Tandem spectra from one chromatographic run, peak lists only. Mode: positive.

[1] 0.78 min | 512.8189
20-100% | 337.1072, 487.1105, 338.1005, 324.0515, 355.1958, 149.0563, 337.0321, 337.0526, 366.1385
5-20% | 311.2539, 437.0585, 465.0239, 167.9063, 365.1382

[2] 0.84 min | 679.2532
20-100% | 365.1348, 337.1053
5-20% | 366.1391, 338.1019
0-5% | 367.1295, 233.0833, 243.1024, 636.3551, 339.1052, 344.9750, 365.0115, 150.0612, 380.1234, 370.6718

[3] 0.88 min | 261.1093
20-100% | 261.1084
5-20% | 237.0010

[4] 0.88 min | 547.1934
20-100% | 337.1030
5-20% | 338.1122, 233.0744
0-5% | 183.9198, 545.1591, 259.0319, 307.9087, 385.1385, 195.1738, 234.0783, 337.0166, 270.9148, 357.2494, 339.1163

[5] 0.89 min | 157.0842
20-100% | 157.0831, 111.0578, 115.9619

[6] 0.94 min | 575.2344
20-100% | 337.1071, 365.1384, 365.0887, 366.1452
5-20% | 337.0381, 377.0518, 367.1308, 262.1180, 338.1057, 437.1408, 430.9833, 261.0999, 167.0429, 265.1457

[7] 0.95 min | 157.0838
20-100% | 157.0827, 121.0948
5-20% | 141.0883, 129.8245, 124.9892

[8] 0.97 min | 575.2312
20-100% | 365.1361, 261.1054, 337.1125, 366.1340, 338.1094
5-20% | 337.0268, 337.0770, 252.0898, 233.0809, 303.7235, 445.0944, 357.2216, 97.0241, 313.0475

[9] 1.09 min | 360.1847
20-100% | 163.0783
5-20% | 339.1412, 262.9940, 203.0456
0-5% | 240.1810, 158.0848

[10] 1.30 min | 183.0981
20-100% | 159.9664

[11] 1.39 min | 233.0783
20-100% | 233.0757
0-5% | 155.0845

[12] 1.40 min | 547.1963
20-100% | 337.1004, 338.1015, 233.0754, 337.0536
5-20% | 407.0612, 484.1786, 339.1184, 384.1808, 233.0498, 365.1662, 337.0171, 405.1119, 365.1353

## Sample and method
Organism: Homo sapiens
Instrument: maXis
Study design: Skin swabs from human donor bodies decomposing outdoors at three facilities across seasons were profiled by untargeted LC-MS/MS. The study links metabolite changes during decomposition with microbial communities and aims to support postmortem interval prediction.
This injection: clinical group: deceased; extract: 80% methanol; method: reverse phase C18, positive ESI, maXis II; material: skin swab; treatment: decomposition of donor body outdoors
Study: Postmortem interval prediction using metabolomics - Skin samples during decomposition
